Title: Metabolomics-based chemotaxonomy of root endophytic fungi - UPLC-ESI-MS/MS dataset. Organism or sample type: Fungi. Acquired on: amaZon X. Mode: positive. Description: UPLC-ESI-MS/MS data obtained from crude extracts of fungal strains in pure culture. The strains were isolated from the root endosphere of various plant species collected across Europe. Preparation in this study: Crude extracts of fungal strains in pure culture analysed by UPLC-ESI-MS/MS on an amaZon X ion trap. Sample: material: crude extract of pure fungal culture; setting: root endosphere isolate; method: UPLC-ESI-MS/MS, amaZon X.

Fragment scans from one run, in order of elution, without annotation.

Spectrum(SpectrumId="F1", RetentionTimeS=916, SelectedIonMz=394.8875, moz=[173.086,213.123,311.205,171.062,134.108,377.274,251.146,375.316,174.120,267.146,199.085,293.173,197.094,269.116,209.084,323.290,249.122,376.318,155.132,325.263,187.114,268.129,227.142,305.200,307.227,378.314,214.132,195.051], int=[100,17,17,15,14,13,12,11,11,10,8,8,7,7,7,7,7,7,7,5,5,5,5,5,4,4,4,4])

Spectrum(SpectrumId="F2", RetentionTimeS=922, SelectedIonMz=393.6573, moz=[268.164,269.158,267.210,335.259,199.113,211.139,251.242,375.248,270.143,309.201,265.175,227.164,291.129,336.242,283.163,253.160,223.137,213.098,225.188,171.107], int=[100,41,23,14,9,7,6,6,5,5,4,4,3,3,3,3,3,3,3,3])

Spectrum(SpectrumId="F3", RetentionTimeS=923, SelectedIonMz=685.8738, moz=[640.301,515.389,639.559,658.272,445.208,379.148,491.209,683.553,514.491,327.116,275.110,675.334,616.336,378.303,264.928,627.428,665.411,560.493,632.210,539.366,567.553,601.343,641.272,665.555,599.304,639.303,666.248,333.303], int=[100,96,48,34,33,32,31,26,25,23,23,22,22,21,20,20,20,19,19,19,18,18,17,16,15,14,13,12])

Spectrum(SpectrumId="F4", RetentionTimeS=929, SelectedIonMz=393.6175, moz=[268.138,269.186,267.132,335.259,309.176,199.076,251.173,211.102,375.228,270.126,225.104,336.242,291.116,265.145,213.062,223.161,171.094,241.149], int=[100,40,23,18,8,8,6,6,6,5,5,4,4,4,4,3,3,3])

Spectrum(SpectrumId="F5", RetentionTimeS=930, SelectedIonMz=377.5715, moz=[293.207,251.175,253.153,307.207,283.197,294.216,297.192,183.123,269.228,252.168,213.124,185.132,197.102,225.142,335.229,279.198,209.069,157.154,155.143,308.212,267.138,239.160,321.145,254.164,237.142,199.149,195.177,284.204], int=[100,56,23,21,21,20,15,13,12,10,9,8,8,8,7,7,7,6,6,6,6,6,6,6,6,6,6,5])

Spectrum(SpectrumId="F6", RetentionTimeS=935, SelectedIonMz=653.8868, moz=[371.207,313.181,317.200,329.176,372.210,373.175,271.093,314.143,330.194], int=[100,37,28,21,15,15,8,6,3])

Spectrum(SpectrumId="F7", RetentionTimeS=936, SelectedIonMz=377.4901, moz=[293.191,251.115,253.160,307.214,283.195,294.156,183.081,252.180,297.223,211.113,237.233,197.147,321.255,225.139,279.230,227.093,185.102,292.142,159.158,265.178,238.186,155.070,360.346,213.158,173.019,335.300,209.034,187.139], int=[100,54,29,28,20,20,18,13,13,11,11,11,10,10,10,9,8,8,7,7,6,6,6,6,6,6,6,6])

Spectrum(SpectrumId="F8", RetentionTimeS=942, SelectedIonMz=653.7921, moz=[317.187,371.216,373.224,313.224,318.155,372.223,329.192,271.134,367.254,374.168,633.360,319.214,349.189,634.351,635.523,619.466,620.455,385.156,485.198,651.489,616.427], int=[100,50,44,25,17,14,14,8,6,6,6,6,5,5,5,4,3,3,3,3,3])

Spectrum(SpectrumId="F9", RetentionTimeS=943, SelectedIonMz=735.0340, moz=[456.363,478.305,474.374,496.301,457.385,236.131,479.346,475.387,458.347,497.366,237.176], int=[100,51,38,22,22,16,16,9,4,4,3])

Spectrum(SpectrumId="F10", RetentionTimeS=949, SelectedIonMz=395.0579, moz=[377.277,311.205,269.147,293.180,251.193,312.219,378.277,307.178,325.172,271.179,268.156,253.163,337.255,241.151,267.181,199.143,211.135,335.225,283.224,237.170,375.292,187.121,297.211,173.143,213.083,185.124,197.042,270.176], int=[100,97,63,52,41,29,26,25,23,19,19,19,18,17,14,14,13,13,12,11,10,10,10,9,9,9,8,8])

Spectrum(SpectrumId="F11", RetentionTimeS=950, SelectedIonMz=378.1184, moz=[293.182,253.181,251.181,309.231,295.261,157.133,307.202,294.192,159.136,283.219,171.119,297.193,197.143,213.172,199.140,183.140,211.189,227.200,269.234,252.157,185.198,145.117,279.166,281.228,237.161,239.164,323.185,155.077], int=[100,65,51,42,35,26,23,23,22,21,21,21,19,19,18,17,16,15,15,14,13,12,11,11,11,11,9,9])

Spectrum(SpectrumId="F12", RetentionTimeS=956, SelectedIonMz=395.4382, moz=[269.175,377.293,311.178,325.188,251.142,271.152,293.171,307.197,378.246,270.186,312.176,337.291,241.208,253.176,215.160,201.149,294.216,243.163,227.093,252.188,299.151,268.193,195.118,237.155,283.146,177.140,297.206,335.272], int=[100,84,75,26,26,22,20,19,18,18,17,13,13,13,12,12,11,10,10,8,8,7,7,7,7,6,6,6])

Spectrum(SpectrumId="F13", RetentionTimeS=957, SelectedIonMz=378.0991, moz=[293.152,253.197,157.065,159.147,171.095,197.112,251.160,199.110,283.210,252.135,307.210,309.238,294.102,183.103,213.135,295.198,335.162,267.194,237.172,185.200,297.258,155.143,223.196,211.110,254.192,227.156,142.112,284.189], int=[100,81,58,56,44,36,35,30,28,23,23,22,22,21,20,18,18,18,17,16,15,14,13,12,11,10,10,10])

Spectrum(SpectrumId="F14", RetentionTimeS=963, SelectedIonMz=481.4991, moz=[355.208,356.184,325.180,453.298,326.235,283.157,357.154], int=[100,21,17,7,5,4,3])

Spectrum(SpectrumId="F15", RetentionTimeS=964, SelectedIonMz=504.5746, moz=[315.196,333.190,316.212,349.166,360.248,459.166,458.899,334.210,330.235,486.155,299.072,331.194,488.229,487.195], int=[100,44,21,14,14,9,8,8,7,6,5,3,3,3])

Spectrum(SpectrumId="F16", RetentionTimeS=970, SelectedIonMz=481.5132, moz=[355.200,325.156,356.193,283.110,326.201,239.112,453.346,435.258,436.204,439.211,465.159,463.420,450.334,464.314], int=[100,24,19,16,12,11,9,6,5,5,5,4,4,3])

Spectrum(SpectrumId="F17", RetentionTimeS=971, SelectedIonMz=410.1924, moz=[283.168,190.076,162.107,336.242,284.147,134.119,289.110,322.274,337.262,288.856,391.319,393.320,191.067,363.246,163.111,287.193,195.087,325.164,381.282,267.170,351.356,408.399,323.183,265.099,379.196,135.165], int=[100,57,31,16,15,13,12,9,9,9,9,8,8,6,6,5,4,4,4,4,3,3,3,3,3,3])

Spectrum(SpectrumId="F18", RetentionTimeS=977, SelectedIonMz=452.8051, moz=[380.420,338.357,381.407,339.344,308.324,434.340], int=[100,52,28,12,5,4])

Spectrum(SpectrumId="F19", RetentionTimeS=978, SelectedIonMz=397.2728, moz=[311.218,377.320,269.179,327.221,379.282,271.085,378.291,293.225,251.113,309.251,253.197,255.154,283.194,273.170,272.147,241.143,295.166,312.278,201.118,337.171,125.159,307.252,215.161,325.238,270.161,294.336,335.166,328.225], int=[100,64,37,30,26,26,23,21,19,16,14,13,13,12,11,11,11,10,10,10,10,10,10,9,9,9,8,8])

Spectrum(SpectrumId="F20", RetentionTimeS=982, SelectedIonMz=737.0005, moz=[456.359,480.323,474.352,457.407,236.153,475.370,498.362,481.322,458.363], int=[100,50,44,23,21,16,13,12,6])

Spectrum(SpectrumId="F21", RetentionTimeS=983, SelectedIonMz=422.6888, moz=[336.244,134.103,337.239,148.114,296.228,322.247,195.107,350.275,274.225,338.242,260.231,351.341,378.308,194.064,182.062,162.111,196.159,294.221,135.114,364.264,288.253,252.161,375.174,323.290,280.136], int=[100,53,43,18,16,12,9,8,7,7,6,6,5,5,5,5,5,4,4,4,4,3,3,3,3])

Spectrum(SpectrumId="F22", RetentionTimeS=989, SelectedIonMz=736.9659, moz=[456.355,480.343,474.372,457.357,498.395,236.107,481.371,475.416,499.339,482.346], int=[100,53,45,25,20,20,14,10,4,4])

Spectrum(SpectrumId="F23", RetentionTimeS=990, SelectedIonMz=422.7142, moz=[336.246,134.108,337.245,296.208,148.127,322.242,350.249,338.220,297.214,323.224,195.027,135.089,351.261,377.179,194.108,252.119], int=[100,62,55,21,14,13,10,8,6,6,5,5,4,4,4,3])

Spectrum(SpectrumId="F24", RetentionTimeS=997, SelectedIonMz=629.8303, moz=[317.160,352.345,373.250,612.435,380.309,456.339,318.179,323.345,374.139,364.310,611.442,594.411,474.353,613.369,353.250,378.328,365.326,457.350,582.563,191.188,396.415,600.523,324.248,422.317,584.407,376.306,610.549,311.933], int=[100,58,54,37,27,20,17,16,14,13,12,12,11,11,11,10,9,9,8,8,7,7,7,7,6,6,6,6])

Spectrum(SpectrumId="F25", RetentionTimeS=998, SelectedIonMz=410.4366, moz=[283.127,190.058,162.095,289.096,284.153,134.103,191.027,363.262,391.203,163.117], int=[100,58,33,22,19,8,6,5,4,3])

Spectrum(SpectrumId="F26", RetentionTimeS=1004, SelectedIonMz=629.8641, moz=[317.191,352.323,373.200,612.490,318.223,380.362,474.341,456.325,378.335,364.276,396.267,374.218,594.466,422.285,296.305,372.178,370.301,610.419,364.414,324.297,611.422,334.296,613.340,191.169,613.538,583.276,353.313,600.455], int=[100,44,43,28,16,14,13,13,12,11,10,9,8,7,7,6,6,6,5,5,5,5,5,5,4,4,4,4])

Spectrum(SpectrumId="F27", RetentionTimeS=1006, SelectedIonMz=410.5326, moz=[283.147,190.070,162.126,289.008,284.150,191.082,134.134,391.241,393.265,363.269,163.106,392.341], int=[100,72,34,25,17,9,6,6,6,5,3,3])

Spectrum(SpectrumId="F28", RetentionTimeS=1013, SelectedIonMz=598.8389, moz=[348.266,349.274,250.239,482.442,580.418,350.288,483.394,581.377,315.165,484.377,280.204], int=[100,27,22,16,15,7,6,5,4,4,4])

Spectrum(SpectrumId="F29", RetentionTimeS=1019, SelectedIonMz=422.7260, moz=[336.269,337.267,322.275,148.130,134.139,350.271,323.266,338.270,195.092,296.221,364.295,351.340], int=[100,24,12,11,7,6,6,6,5,5,4,3])

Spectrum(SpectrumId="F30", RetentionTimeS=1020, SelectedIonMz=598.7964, moz=[348.271,250.275,349.284,482.464,350.277,483.477,484.537,580.382,581.438,280.201,251.279,262.222], int=[100,25,24,13,8,7,6,6,5,5,4,3])

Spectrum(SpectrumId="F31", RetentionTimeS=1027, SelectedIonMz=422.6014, moz=[336.285,337.291,195.063,322.233,377.207,350.231,148.124,351.274,134.171,296.255,375.181,378.144,162.159,338.224,323.234,365.300,364.270], int=[100,37,24,14,13,13,12,9,9,7,5,5,4,4,4,3,3])

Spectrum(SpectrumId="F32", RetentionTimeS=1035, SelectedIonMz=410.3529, moz=[283.144,190.073,162.127,289.080,284.170,393.282,134.108,191.049,391.295,363.250,163.127,288.151], int=[100,60,28,22,21,10,9,8,7,5,4,3])

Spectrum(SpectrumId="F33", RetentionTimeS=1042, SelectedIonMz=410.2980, moz=[283.166,190.077,162.102,284.152,289.086,288.764,134.116,191.039,231.172,243.157,391.270,363.163,163.103,325.300,257.188,285.249,393.296,288.278,271.185,195.064,290.054], int=[100,62,34,25,18,9,8,7,6,5,5,5,4,4,4,4,4,3,3,3,3])

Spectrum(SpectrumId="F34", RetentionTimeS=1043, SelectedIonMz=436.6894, moz=[336.248,350.276,337.247,351.197,391.200,134.118,195.132,148.108,322.268,364.286,365.240,352.247,351.341,249.142,239.112,417.261,310.170,191.041,323.253,176.159,366.272,418.327,338.263,419.387,133.107,378.276,339.227,420.282], int=[100,90,30,21,19,17,17,13,12,9,8,7,6,6,6,5,5,5,5,4,4,4,4,4,4,4,4,4])

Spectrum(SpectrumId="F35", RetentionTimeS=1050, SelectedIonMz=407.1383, moz=[145.067,212.118,378.705,127.073,398.190,195.059,236.949,309.156,389.319,293.087,390.229,393.209,400.794,382.095,144.117,315.678,232.116], int=[100,30,26,25,17,16,13,13,12,12,12,11,11,11,11,10,10])

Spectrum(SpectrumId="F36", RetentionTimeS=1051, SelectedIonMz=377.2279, moz=[249.114,251.160,293.231,253.125,250.116,171.114,157.105,159.073,291.173,223.159,307.224,277.134,197.121,211.153,199.102,185.073,183.014,332.158,331.059,349.085,279.121,305.174,360.424,208.955,330.039,227.158,269.292,333.218], int=[100,99,92,50,46,46,42,41,33,33,31,27,26,25,24,21,18,18,16,15,14,14,11,11,11,11,11,11])

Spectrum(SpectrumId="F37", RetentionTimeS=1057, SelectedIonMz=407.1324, moz=[145.038,212.102,127.039,364.857,398.749,399.926,236.204,236.948,397.817,389.330,325.694,387.053,383.932,283.282,329.241,378.731,133.151,217.077,277.092,399.430,394.741,269.178,167.022], int=[100,54,47,41,40,39,36,32,32,31,31,30,28,28,27,27,26,25,25,25,23,23,23])

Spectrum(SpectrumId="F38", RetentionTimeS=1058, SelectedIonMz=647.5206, moz=[603.282,441.259,629.258,591.355,385.232,442.254,630.339,557.263,347.170,604.241,291.011,592.274,619.287,329.167,585.279,601.382,235.076,605.235,273.049,386.284,500.332,311.164,535.278,627.463,481.325,403.302,387.304,527.368], int=[100,97,56,42,38,28,28,24,22,22,21,17,17,17,17,12,10,10,10,10,10,10,8,8,8,8,6,6])

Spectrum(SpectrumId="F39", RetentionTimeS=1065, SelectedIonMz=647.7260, moz=[441.246,385.226,591.321,442.244,629.266,603.192,291.102,347.165,592.302,329.116,234.972,273.066,403.277,386.258,535.273,604.239,575.304,443.220,600.228,605.281,199.142,602.377,330.147,423.191,336.200,585.335,557.278], int=[100,37,37,24,17,17,15,14,14,10,9,7,7,7,6,5,4,4,4,4,4,4,4,3,3,3,3])

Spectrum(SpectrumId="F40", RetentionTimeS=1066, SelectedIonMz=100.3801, moz=[100.070,100.319,100.494], int=[100,84,72])

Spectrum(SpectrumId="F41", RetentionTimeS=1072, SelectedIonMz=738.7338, moz=[456.358,558.521,474.366,482.356,276.260,457.352,559.464,576.450,277.274,259.250,500.267,560.396,236.117,561.575,483.389,577.536,556.431,300.269,458.335,260.277,396.311,480.386,475.454,501.424,560.616,729.094,539.454], int=[100,75,42,38,37,26,24,19,17,16,12,12,11,10,10,9,8,8,6,6,5,5,5,5,4,4,4])

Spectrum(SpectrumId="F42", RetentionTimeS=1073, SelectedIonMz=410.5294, moz=[283.140,190.046,289.100,162.081,284.072,391.206,393.278,190.988,285.221,377.282,134.107,267.149,339.173,381.275,288.254,392.178,243.242,231.186], int=[100,63,26,24,20,13,8,6,6,6,5,5,5,4,4,4,4,3])

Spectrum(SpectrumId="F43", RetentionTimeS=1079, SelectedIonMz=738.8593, moz=[558.486,456.391,276.279,474.349,482.392,559.505,576.516,259.223,457.384,236.159,560.595,500.399,483.436,561.532,538.535,277.279,475.364,300.284,556.478,396.344,577.404,480.315,539.506,574.493,294.248,540.427,719.522], int=[100,71,42,38,36,30,29,24,21,21,17,14,11,11,10,10,8,8,8,7,7,4,4,4,4,4,3])

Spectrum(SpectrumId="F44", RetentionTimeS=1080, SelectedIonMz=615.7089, moz=[597.441,598.430,523.388,339.253,517.369,337.267,505.392,436.272,491.335,541.387,385.394,545.424,599.416,531.435,524.500,411.354,335.241,597.087,542.480,570.223,532.428,343.224,322.126,434.307,393.285,499.429,519.409,243.187], int=[100,47,18,15,14,13,12,11,9,9,9,9,8,8,7,7,7,6,6,6,6,6,6,6,5,5,5,5])

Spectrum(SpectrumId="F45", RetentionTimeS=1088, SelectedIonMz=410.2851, moz=[283.167,190.074,162.071,289.122,134.102,284.153,288.797,393.182,191.027,391.285,381.287,375.263,288.133,173.150], int=[100,58,30,16,15,14,10,6,5,5,4,3,3,3])

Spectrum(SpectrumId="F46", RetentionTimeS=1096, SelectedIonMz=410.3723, moz=[283.167,190.068,162.112,289.020,284.152,134.115,393.230,191.075,391.191,381.280,392.289], int=[100,60,33,23,20,13,10,9,8,4,3])

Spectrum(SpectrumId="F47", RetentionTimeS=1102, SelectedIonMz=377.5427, moz=[251.145,278.896,171.127,159.098,293.225,157.109,197.108,253.195,320.825,268.925,252.083,249.166,223.141,332.860,256.979,195.160,270.873,169.087,211.118,361.267,155.122,307.323,294.176,250.135,305.120,183.146,321.265,199.114], int=[100,33,32,32,31,30,27,26,23,20,18,17,14,13,11,10,10,9,9,9,8,8,8,7,7,7,7,6])

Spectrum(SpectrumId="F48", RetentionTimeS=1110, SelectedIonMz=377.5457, moz=[251.155,293.236,278.962,171.125,157.074,159.121,197.217,253.135,320.830,332.945,252.177,268.849,250.142,240.755,321.764,249.124,209.049,172.144,211.157,297.218,237.125,142.039,322.205,318.835,304.890,155.155,362.323,332.196], int=[100,55,51,48,40,31,27,27,27,24,18,18,17,15,15,15,15,14,14,14,13,12,12,12,11,11,11,10])

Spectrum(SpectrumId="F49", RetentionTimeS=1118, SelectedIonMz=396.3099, moz=[376.298,363.291,377.283,251.189,311.178,378.328,253.214,269.124,271.231,337.301,199.146,293.171,310.145,338.283,364.287,307.279,325.288,157.048,379.249,268.132,254.213,367.845,279.204,335.237,381.257,227.151,312.184,272.206], int=[100,92,84,55,47,43,40,39,33,31,22,22,18,17,15,15,14,13,13,12,12,11,11,10,10,10,10,9])

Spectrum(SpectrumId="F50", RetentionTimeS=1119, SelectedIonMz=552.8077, moz=[361.900,491.719,362.914,491.198,493.206,359.922,489.655,523.543,455.228,490.825,490.248,492.056,523.954,494.683,495.041,489.921,529.227,522.701,525.196,471.019,521.508,471.726,493.816,492.356,473.116,494.352,520.738,507.118], int=[100,18,17,15,15,13,13,12,10,10,7,7,7,6,6,5,5,5,5,5,5,5,5,5,4,4,4,4])

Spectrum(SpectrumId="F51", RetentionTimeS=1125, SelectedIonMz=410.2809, moz=[283.164,190.072,162.073,289.061,284.175,391.247,191.047,393.249,288.682,134.083,287.149,288.111,388.756,390.038], int=[100,65,37,28,20,10,8,7,5,4,4,4,4,3])
